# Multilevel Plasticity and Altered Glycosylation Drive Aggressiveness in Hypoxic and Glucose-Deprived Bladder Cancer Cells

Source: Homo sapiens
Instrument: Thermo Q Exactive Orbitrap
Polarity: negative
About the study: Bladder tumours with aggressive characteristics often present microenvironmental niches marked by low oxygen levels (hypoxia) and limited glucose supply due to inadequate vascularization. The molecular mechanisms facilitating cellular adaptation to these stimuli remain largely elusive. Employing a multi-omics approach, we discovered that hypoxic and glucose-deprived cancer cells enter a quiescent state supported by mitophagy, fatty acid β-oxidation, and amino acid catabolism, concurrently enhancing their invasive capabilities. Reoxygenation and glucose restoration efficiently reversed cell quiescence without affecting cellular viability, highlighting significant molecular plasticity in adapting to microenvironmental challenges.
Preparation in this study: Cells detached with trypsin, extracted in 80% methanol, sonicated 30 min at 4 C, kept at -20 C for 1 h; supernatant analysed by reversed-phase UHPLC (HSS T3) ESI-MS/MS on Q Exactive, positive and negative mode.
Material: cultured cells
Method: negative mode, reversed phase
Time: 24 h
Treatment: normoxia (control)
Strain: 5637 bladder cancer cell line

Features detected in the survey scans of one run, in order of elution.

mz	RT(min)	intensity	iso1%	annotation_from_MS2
706.8239	15.52	1.0e6	-
622.8586	15.52	8.8e5	-
530.8681	15.52	8.4e5	-
159.8690	15.52	8.0e5	-
461.8828	15.52	7.7e5	-
246.9369	15.52	7.5e5	-
342.7652	15.52	7.2e5	-
174.9557	15.54	1.2e8	3
304.9151	15.54	2.3e7	6
189.9314	15.54	1.7e7	-
319.8904	15.54	1.2e7	-
145.9411	15.54	1.0e7	3
288.9374	15.54	1.0e7	13
440.8902	15.54	9.6e6	-
372.9026	15.54	9.1e6	-
146.9605	15.54	8.0e6	-
257.9197	15.54	5.0e6	-
394.8918	15.54	3.9e6	-
387.8783	15.54	3.8e6	-
325.9074	15.54	3.6e6	-
502.8608	15.54	3.3e6	-
570.8483	15.54	3.3e6	-
96.9591	15.54	2.9e6	-
434.8732	15.54	2.7e6	-
178.9487	15.54	2.6e6	-
334.8659	15.54	2.5e6	-
456.8628	15.54	2.4e6	9
109.0510	15.54	2.3e6	-
455.8658	15.54	2.2e6	-
130.9828	15.54	2.1e6	-
121.9123	15.54	2.0e6	-
101.9509	15.54	1.7e6	-
586.8214	15.54	1.6e6	-
449.8488	15.54	1.6e6	-
638.8360	15.54	1.6e6	-
517.8363	15.54	1.5e6	-
418.8958	15.54	1.4e6	-
524.8503	15.54	1.4e6	-
486.8834	15.54	1.3e6	-
275.9178	15.54	1.3e6	-
554.8709	15.54	1.3e6	-
585.8242	15.54	1.2e6	-
102.9224	15.54	1.1e6	-
89.9400	15.54	1.1e6	-
308.9077	15.54	1.0e6	-
219.1756	15.54	8.3e5	-
175.9511	15.54	8.3e5	-
654.8093	15.54	8.3e5	-
180.9121	15.54	7.6e5	-
305.9106	15.54	7.6e5	-
188.9716	15.54	7.4e5	-
136.0621	15.54	7.4e5	-
653.8120	15.54	7.3e5	-
118.9654	15.54	6.5e5	-
320.8872	15.56	1.1e7	5
307.8678	15.56	4.3e6	-
388.8750	15.56	3.8e6	9
276.9146	15.56	2.5e6	19
335.8629	15.56	2.4e6	-
98.9058	15.56	2.3e6	-
518.8332	15.56	1.5e6	-
450.8456	15.56	1.3e6	-
306.8702	15.56	1.2e6	-
100.9041	15.56	1.2e6	-
154.9323	15.56	9.8e5	-
198.9226	15.56	9.1e5	-
471.8381	15.56	8.6e5	-
206.9505	15.56	8.1e5	-
533.8090	15.56	7.8e5	-
490.8386	15.56	7.2e5	-
360.8801	15.56	6.8e5	-
316.8589	15.56	6.8e5	-
465.8210	15.56	6.5e5	-
292.8922	15.56	6.4e5	-
190.9283	15.58	2.6e7	3
146.9380	15.58	1.8e7	2
258.9166	15.58	4.3e6	-
102.9478	15.58	3.4e6	-
326.9042	15.58	3.0e6	6
143.1071	15.58	2.9e6	9
188.9329	15.58	1.6e6	-
171.1387	15.58	1.5e6	12
233.9617	15.58	1.2e6	-
144.9427	15.58	1.1e6	-
182.0681	15.58	9.2e5	-
235.9595	15.58	8.4e5	-
150.9623	15.58	8.4e5	-
534.8058	15.58	6.9e5	-
255.2336	15.58	6.5e5	-
157.1228	15.58	6.5e5	-
126.9785	15.60	1.4e6	-
336.8595	15.60	8.5e5	-
472.8350	15.60	8.2e5	-
152.9779	15.62	3.4e7	2
180.9731	15.62	2.7e7	3
308.8648	15.62	4.3e6	6
230.9563	15.62	3.3e6	-
108.9878	15.62	1.3e6	-
148.9666	15.62	1.3e6	-
124.9828	15.62	1.2e6	-
203.9368	15.62	7.9e5	-
202.9610	15.62	6.6e5	-
178.9840	15.64	8.6e5	-
179.0027	15.64	6.8e5	-
134.8646	15.66	8.7e6	-
132.8671	15.66	8.5e6	-
136.8624	15.66	2.4e6	-
178.9775	15.68	1.8e8	4
150.9823	15.68	6.5e7	2
206.9728	15.68	2.0e7	5
228.9605	15.68	1.4e7	1
134.9872	15.68	4.5e6	-	C2H3N2O3S-
210.9621	15.68	4.1e6	-
106.9921	15.68	3.1e6	-
256.9558	15.68	3.0e6	-
252.9465	15.68	1.9e6	-
306.9456	15.68	1.9e6	-
122.9871	15.68	1.7e6	-
318.8964	15.68	1.6e6	-
238.9575	15.68	1.5e6	-
182.9544	15.68	1.5e6	-
210.9498	15.68	1.2e6	-
334.9404	15.68	8.9e5	-
298.8360	15.68	7.3e5	20
217.9889	15.70	9.4e6	6
189.9936	15.70	5.2e6	5
250.9083	15.70	3.5e6	-
200.9653	15.70	9.3e5	-
280.9412	15.70	7.3e5	-
380.8668	15.70	7.0e5	-
245.9842	15.70	6.8e5	-
159.8864	15.72	6.4e5	-
146.9652	15.75	1.4e6	-
168.9486	15.77	9.3e5	-
278.9034	15.77	8.1e5	-
167.9727	15.81	1.3e6	-
195.9679	15.83	3.8e6	-
225.0019	15.87	8.3e5	-
267.9112	15.92	2.3e6	-
295.9062	15.92	1.0e6	-
239.9159	15.92	9.8e5	-
278.8541	16.03	2.1e6	-
156.9388	16.05	8.7e5	-
96.9591	16.09	8.4e6	-
213.8878	16.11	2.0e6	-
146.9380	17.63	5.0e6	-
